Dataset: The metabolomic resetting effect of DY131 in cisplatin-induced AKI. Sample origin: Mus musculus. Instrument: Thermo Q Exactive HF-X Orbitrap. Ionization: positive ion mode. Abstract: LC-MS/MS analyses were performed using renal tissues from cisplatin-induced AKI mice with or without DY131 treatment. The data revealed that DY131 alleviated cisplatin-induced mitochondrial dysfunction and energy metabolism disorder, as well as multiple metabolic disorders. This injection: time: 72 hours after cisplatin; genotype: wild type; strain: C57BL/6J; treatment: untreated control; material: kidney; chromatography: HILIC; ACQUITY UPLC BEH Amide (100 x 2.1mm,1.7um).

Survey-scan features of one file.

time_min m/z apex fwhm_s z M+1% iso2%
4.20 255.1 3.1e4 15 - - -
4.20 322.2 2.2e4 23 - - -
4.22 131.1 2.0e5 4 - - -
4.22 221.1 9.5e4 17 - - -
4.22 193.1 8.0e4 23 - - -
4.22 157.1 3.8e4 15 - - -
4.22 189.1 3.7e4 9 - - -
4.22 105.1 2.8e4 15 - - -
4.23 271.1 2.2e5 12 - - -
4.23 167.0 9.8e4 24 - - -
4.23 257.1 6.5e4 6 - - -
4.23 273.0 5.2e4 5 - - -
4.23 209.2 3.1e4 8 - - -
4.25 105.0 3.4e4 10 - - -
4.26 185.1 6.9e4 7 - - -
4.26 254.1 2.4e4 8 - - -
4.28 88.0 1.8e5 10 - - -
4.28 143.1 6.8e4 21 - - -
4.28 162.1 5.3e4 17 - - -
4.28 179.1 3.6e4 31 - - -
4.28 251.1 2.5e4 20 - - -
4.31 206.1 2.3e5 26 - - -
4.31 175.0 2.3e5 14 - - -
4.31 80.0 3.9e4 22 - - -
4.31 323.2 3.0e4 9 - - -
4.31 283.1 2.8e4 7 - - -
4.33 570.3 1.6e5 4 - - -
4.33 256.1 9.8e4 13 - - -
4.33 415.3 9.8e4 4 - - -
4.33 117.1 6.8e4 15 - - -
4.33 259.1 6.6e4 11 - - -
4.33 230.1 4.0e4 7 - - -
4.33 339.0 2.3e4 7 - - -
4.34 281.1 6.9e4 39 - - -
4.34 234.0 6.6e4 9 - - -
4.34 161.0 6.2e4 34 - - -
4.34 197.1 4.1e4 21 - - -
4.36 355.1 2.6e5 5 - - -
4.36 309.2 5.0e4 7 - - -
4.36 479.3 3.3e4 4 - - -
4.36 568.3 3.3e4 8 - - -
4.37 385.3 3.2e5 5 - - -
4.37 645.3 8.7e4 5 1 37 -
4.37 279.2 8.5e4 10 - - -
4.37 237.2 6.5e4 24 - - -
4.37 170.1 6.1e4 32 - - -
4.37 250.1 5.5e4 18 - - -
4.37 209.2 4.4e4 11 - - -
4.37 91.1 3.5e4 11 - - -
4.37 160.1 3.1e4 6 - - -
4.37 662.3 3.1e4 4 - - -
4.39 174.1 1.2e5 5 - - -
4.39 374.3 1.0e5 3 - - -
4.39 154.1 7.3e4 6 - - -
4.39 188.1 6.4e4 5 - - -
4.39 313.2 6.0e4 13 - - -
4.39 335.2 2.4e4 7 - - -
4.41 621.3 2.7e5 5 1 32 21
4.41 169.1 2.6e5 24 - - -
4.41 782.6 1.9e5 7 - - -
4.41 184.1 1.3e5 21 - - -
4.41 258.1 1.2e5 5 - - -
4.41 603.3 1.0e5 5 - - -
4.41 638.3 7.9e4 5 - - -
4.41 643.3 5.9e4 4 - - -
4.41 216.1 5.5e4 31 - - -
4.41 299.1 5.0e4 28 - - -
4.41 135.1 2.6e4 7 - - -
4.41 239.1 2.0e4 9 - - -
4.42 202.1 2.8e5 22 - - -
4.42 87.1 2.6e5 54 - - -
4.42 303.1 9.6e4 8 - - -
4.42 818.6 7.8e4 7 - - -
4.42 760.6 7.0e4 7 - - -
4.42 109.1 6.1e4 15 - - -
4.42 295.1 5.2e4 41 - - -
4.42 164.1 3.6e4 44 - - -
4.42 275.1 2.3e4 8 - - -
4.44 196.0 2.8e5 44 - - -
4.44 151.1 1.0e5 14 - - -
4.44 278.1 5.2e4 10 - - -
4.44 270.1 4.1e4 10 - - -
4.44 135.6 2.6e4 8 - - -
4.45 263.1 9.9e4 8 - - -
4.45 229.2 8.4e4 15 - - -
4.45 234.0 8.1e4 6 - - -
4.45 548.3 6.7e4 5 - - -
4.45 173.1 5.5e4 7 - - -
4.45 255.2 5.2e4 5 - - -
4.45 176.1 4.5e4 5 - - -
4.45 243.1 2.6e4 8 - - -
4.47 337.3 1.2e5 5 - - -
4.47 524.3 5.3e4 7 - - -
4.47 314.1 2.8e4 34 - - -
4.48 110.1 9.6e4 16 - - -
4.48 162.0 9.2e4 5 - - -
4.48 240.0 7.2e4 5 - - -
4.48 252.2 7.1e4 5 - - -
4.48 431.1 5.5e4 5 - - -
4.48 262.0 3.9e4 7 - - -
4.50 190.1 1.2e5 6 - - -
4.50 280.1 6.4e4 8 - - -
4.52 541.3 6.0e4 5 - - -
4.52 302.1 2.5e4 8 - - -
4.53 498.3 1.4e5 4 - - -
4.55 623.3 9.5e4 4 - - -
4.55 237.2 8.4e4 12 - - -
4.55 245.1 4.8e4 9 - - -
4.55 236.1 3.2e4 8 - - -
4.55 331.1 1.7e4 13 - - -
4.56 198.1 3.8e4 24 - - -
4.58 239.1 2.7e4 10 - - -
4.59 302.2 9.3e4 6 - - -
4.59 215.0 7.8e4 9 - - -
4.59 204.1 5.7e4 11 - - -
4.59 339.0 3.4e4 14 - - -
4.59 274.2 3.2e4 6 - - -
4.59 260.1 2.5e4 16 - - -
4.61 806.6 3.3e5 7 - - -
4.61 206.1 2.9e5 20 - - -
4.61 310.2 2.5e5 4 - - -
4.61 182.0 1.8e5 21 - - -
4.61 555.3 1.5e5 4 - - -
4.61 97.1 1.2e5 62 - - -
4.61 313.3 1.1e5 4 - - -
4.61 238.1 7.4e4 6 - - -
4.61 201.0 6.5e4 14 - - -
4.61 228.1 3.2e4 9 - - -
4.63 298.1 2.6e5 16 - - -
4.63 224.1 2.3e5 9 1 25 -
4.63 156.1 2.3e5 46 - - -
4.63 288.0 5.1e4 7 - - -
4.63 82.1 5.1e4 29 - - -
4.64 231.1 2.1e5 7 - - -
4.64 191.1 1.6e5 4 - - -
4.64 254.1 3.0e4 12 - - -
4.64 625.4 2.5e4 5 - - -
4.66 129.1 2.9e5 20 - - -
4.66 96.0 1.6e5 31 - - -
4.66 185.0 6.6e4 17 - - -
4.66 210.1 3.9e4 18 - - -
4.66 293.1 2.2e4 4 - - -
4.67 256.1 2.1e5 4 1 21 -
4.67 168.1 5.9e4 10 - - -
4.67 77.0 5.2e4 4 - - -
4.69 213.1 2.1e5 10 - - -
4.69 203.1 4.0e4 4 - - -
4.69 386.1 2.4e4 9 - - -
4.70 172.1 1.0e5 12 - - -
4.70 264.1 5.8e4 8 - - -
4.70 283.1 5.0e4 10 - - -
4.72 320.1 6.1e4 10 - - -
4.74 251.1 1.7e5 5 - - -
4.74 131.0 1.3e5 5 - - -
4.74 107.0 1.2e5 6 - - -
4.74 149.1 9.8e4 6 - - -
4.74 91.1 7.8e4 6 - - -
4.74 259.1 7.0e4 6 - - -
4.74 294.1 6.4e4 4 - - -
4.74 227.1 6.4e4 6 - - -
4.74 225.1 5.4e4 8 - - -
4.74 289.1 3.9e4 6 - - -
4.74 358.1 3.2e4 5 - - -
4.74 105.0 3.2e4 18 - - -
4.74 157.1 2.4e4 7 - - -
4.74 197.1 2.3e4 14 - - -
4.75 155.0 3.0e5 4 - - -
4.75 231.2 3.0e5 4 - - -
4.75 144.1 2.9e5 6 - - -
4.75 416.3 1.7e5 4 - - -
4.75 288.2 9.0e4 25 - - -
4.75 275.0 7.2e4 6 - - -
4.75 316.0 6.6e4 5 - - -
4.75 80.0 4.2e4 9 - - -
4.77 163.1 1.9e5 8 - - -
4.77 186.1 1.2e5 19 - - -
4.77 200.1 6.1e4 7 - - -
4.78 193.0 3.6e5 22 - - -
4.78 85.1 3.0e5 10 - - -
4.78 199.1 2.3e5 7 - - -
4.78 589.2 1.8e5 4 - - -
4.78 242.1 1.4e5 4 - - -
4.78 253.2 5.3e4 7 - - -
4.92 90.1 9.2e4 42 - - -
4.95 176.1 2.4e5 6 - - -
4.95 199.0 2.2e5 21 - - -
4.95 306.1 1.9e5 4 - - -
4.96 226.1 7.0e4 6 - - -
4.98 182.0 2.5e5 5 - - -
4.98 247.2 1.1e5 8 - - -
4.98 125.1 6.6e4 6 - - -
4.98 256.2 4.9e4 7 - - -
4.99 189.1 1.7e5 4 - - -
4.99 173.1 1.6e5 6 - - -
4.99 271.1 1.4e5 5 - - -
4.99 288.2 5.3e4 7 - - -
5.01 210.1 1.1e5 10 - - -
5.01 255.1 7.8e4 6 - - -
5.03 117.1 3.5e5 6 - - -
5.03 183.1 2.4e5 5 - - -
5.03 83.1 1.3e5 14 - - -
5.04 179.0 1.6e5 4 - - -
5.04 241.0 1.3e5 20 - - -
5.04 177.1 1.3e5 4 - - -
5.04 261.1 7.3e4 4 - - -
5.04 157.1 3.9e4 13 - - -
5.06 339.0 9.3e4 13 - - -
5.06 200.1 5.9e4 4 - - -
5.06 281.0 3.4e4 12 - - -
5.06 240.0 3.0e4 8 - - -
5.06 186.1 2.7e4 11 - - -
5.07 100.1 2.5e5 37 - - -
5.07 283.1 1.3e5 4 - - -
5.07 217.1 9.0e4 6 - - -
5.07 195.0 7.4e4 15 - - -
5.07 298.1 6.7e4 12 - - -
5.07 239.1 5.7e4 5 - - -
5.07 115.1 5.0e4 9 - - -
5.09 307.0 1.3e5 4 - - -
5.09 124.0 4.5e4 6 - - -
5.10 182.0 2.9e5 15 - - -
5.10 268.1 1.8e5 3 - - -
5.10 221.1 9.9e4 4 - - -
5.10 158.1 5.9e4 8 - - -
5.10 142.1 4.6e4 14 - - -
5.12 160.0 2.4e5 4 - - -
5.12 189.1 1.6e5 6 - - -
5.12 185.0 1.1e5 20 - - -
5.12 125.1 8.8e4 10 - - -
5.12 231.1 8.0e4 12 - - -
5.12 197.1 5.9e4 4 - - -
5.12 350.2 4.1e4 7 - - -
5.12 73.1 1.5e4 5 - - -
5.13 176.0 1.6e5 6 - - -
5.13 216.1 1.3e5 10 - - -
5.13 212.1 8.9e4 9 - - -
5.13 285.1 7.0e4 7 - - -
5.13 175.1 5.6e4 7 - - -
5.13 158.0 4.3e4 15 - - -
5.13 288.2 4.0e4 7 - - -
5.15 112.1 3.1e5 36 - - -
5.15 122.1 2.1e5 15 - - -
5.15 289.1 1.5e5 5 - - -
5.15 215.1 1.3e5 4 - - -
5.15 232.1 9.7e4 7 - - -
5.15 227.1 5.6e4 13 - - -
5.15 213.1 4.2e4 7 - - -
5.15 361.0 2.9e4 6 - - -
5.15 191.1 2.7e4 5 - - -
5.15 74.1 2.3e4 6 - - -
5.16 274.1 7.6e4 8 - - -
5.16 201.0 7.1e4 19 - - -
5.16 175.0 6.8e4 16 - - -
5.16 198.1 3.9e4 7 - - -
5.18 202.1 3.7e5 10 - - -
5.18 101.1 1.5e5 28 - - -
5.18 83.1 1.4e5 14 - - -
5.18 256.3 3.9e4 6 - - -
5.18 194.2 3.7e4 8 - - -
5.20 159.0 1.5e5 6 - - -
5.20 205.1 1.3e5 4 - - -
5.20 359.1 5.9e4 7 - - -
5.20 236.1 4.4e4 16 - - -
5.20 408.2 2.7e4 5 - - -
5.21 279.0 1.5e5 5 - - -
5.21 320.1 1.4e5 6 - - -
5.21 304.1 1.3e5 5 - - -
5.21 153.1 1.1e5 11 - - -
5.21 263.1 9.8e4 4 - - -
5.21 323.0 9.2e4 18 - - -
5.21 225.0 8.0e4 20 - - -
5.21 286.1 6.6e4 5 - - -
5.21 255.1 4.9e4 6 - - -
5.21 407.1 4.1e4 4 - - -
5.21 211.1 3.3e4 11 - - -
5.23 244.1 2.8e5 3 - - -
5.23 184.0 5.3e4 5 - - -
5.24 84.0 3.2e5 7 - - -
5.24 237.0 6.9e4 7 - - -
5.26 176.2 3.2e5 5 - - -
5.26 171.1 2.2e5 11 - - -
5.27 314.0 7.6e4 9 - - -
5.29 330.0 2.7e5 11 - - -
5.29 378.1 2.6e5 3 - - -
5.29 230.0 2.3e5 5 - - -
5.29 149.0 1.8e5 5 - - -
5.29 939.6 1.5e5 4 - - -
5.30 175.1 2.0e5 4 - - -
5.30 154.0 2.0e5 6 - - -
5.30 94.1 1.3e5 5 - - -
5.30 332.5 7.1e4 7 - - -
5.30 82.2 5.2e4 6 - - -
5.32 271.1 1.9e5 3 - - -
5.32 287.0 9.0e4 7 - - -
5.32 361.1 8.3e4 12 - - -
5.33 268.1 1.5e5 3 - - -
5.33 433.2 1.3e5 4 - - -
5.33 199.0 1.2e5 19 - - -
5.33 773.1 1.2e5 8 - - -
5.33 237.0 1.1e5 4 - - -
5.33 398.0 9.0e4 9 - - -
5.35 387.0 2.9e5 5 1 32 -
5.35 122.1 2.9e5 12 - - -
5.35 395.5 1.4e5 7 - - -
5.35 193.0 9.3e4 7 - - -
5.35 196.0 8.4e4 8 - - -
5.35 153.1 7.8e4 14 - - -
5.35 316.0 5.9e4 11 - - -
5.35 285.1 4.4e4 5 - - -
5.36 414.0 3.4e5 10 - - -
5.36 270.0 1.9e5 10 - - -
5.36 310.1 9.8e4 9 - - -
5.36 269.1 7.9e4 4 - - -
5.36 209.1 5.5e4 5 - - -
5.38 259.2 1.6e5 5 - - -
5.38 200.1 8.3e4 22 - - -
5.38 286.1 3.0e4 6 - - -
5.39 111.1 3.2e5 12 - - -
5.39 344.0 3.2e5 4 - - -
5.39 72.1 3.1e5 5 - - -
5.39 383.1 2.1e5 4 - - -
5.39 159.1 1.7e5 7 - - -
5.39 214.1 1.5e5 8 - - -
5.39 318.2 1.2e5 4 - - -
5.39 469.0 1.1e5 4 - - -
5.39 161.1 9.9e4 5 - - -
5.39 164.0 9.9e4 5 - - -
5.39 171.6 8.9e4 4 - - -
5.39 328.1 8.0e4 4 - - -
5.39 109.1 6.7e4 10 - - -
5.39 178.1 3.8e4 5 - - -
5.39 158.1 3.2e4 11 - - -
5.41 213.1 2.3e5 9 - - -
5.41 320.1 1.9e5 7 - - -
5.41 263.1 1.8e5 6 - - -
5.41 279.0 1.7e5 6 - - -
5.41 243.1 1.6e5 4 - - -
5.41 155.1 1.5e5 26 - - -
5.41 242.1 1.2e5 11 - - -
5.41 146.1 1.1e5 6 - - -
5.41 528.1 9.1e4 4 - - -
5.41 323.0 8.7e4 6 - - -
5.41 386.1 6.9e4 5 - - -
5.41 255.0 6.1e4 5 - - -
5.41 201.1 5.8e4 11 - - -
5.41 344.2 5.3e4 13 - - -
5.41 173.1 5.0e4 14 - - -
5.42 359.1 1.5e5 6 - - -
5.42 293.2 1.3e5 6 - - -
5.42 309.1 1.1e5 5 - - -
5.42 407.1 6.1e4 6 - - -
5.42 342.1 5.8e4 4 - - -
5.42 256.3 4.7e4 9 - - -
5.44 91.1 2.3e5 6 - - -
5.44 147.0 2.2e5 8 - - -
5.44 261.1 1.3e5 8 - - -
5.44 139.1 5.0e4 13 - - -
5.44 246.1 4.9e4 5 - - -
5.46 307.1 7.3e4 10 - - -
5.47 303.1 1.1e5 4 - - -
5.47 203.3 9.8e4 5 - - -
5.47 125.1 8.4e4 14 - - -
5.47 170.1 7.3e4 11 - - -
5.49 188.1 2.0e5 11 - - -
5.49 208.2 2.0e5 9 - - -
5.49 186.1 1.8e5 6 - - -
5.49 299.1 7.1e4 6 - - -
5.49 129.1 6.7e4 11 - - -
5.50 96.0 2.9e5 18 - - -
5.50 128.1 2.6e5 14 - - -
5.50 277.1 2.1e5 6 - - -
5.50 83.1 1.5e5 13 - - -
5.50 171.1 1.2e5 46 - - -
5.50 361.1 9.9e4 6 - - -
5.50 174.1 6.3e4 5 - - -
5.52 285.1 1.6e5 4 - - -
5.52 75.1 7.9e4 6 - - -
5.52 346.0 5.3e4 4 - - -
5.52 252.1 5.2e4 3 - - -
5.52 288.3 4.3e4 8 - - -
5.52 149.1 2.8e4 5 - - -
5.53 157.1 1.9e5 4 - - -
5.53 339.0 1.1e5 5 - - -
5.55 176.1 7.8e4 5 - - -
5.56 194.0 2.5e5 5 - - -
5.56 160.9 1.9e5 4 - - -
5.56 314.9 1.6e5 6 - - -
5.56 189.1 1.4e5 3 - - -
5.56 140.1 1.3e5 23 - - -
5.56 227.0 1.2e5 3 - - -
5.58 294.9 2.5e5 12 - - -
5.58 387.9 2.1e5 4 - - -
5.58 184.9 1.4e5 4 - - -
5.58 279.0 1.2e5 12 - - -
5.58 282.9 1.0e5 5 - - -
5.59 182.9 2.8e5 6 - - -
5.59 512.8 1.1e5 6 - - -
5.61 728.8 3.2e5 5 - - -
5.61 122.9 2.1e5 6 - - -
5.61 866.7 1.8e5 5 - - -
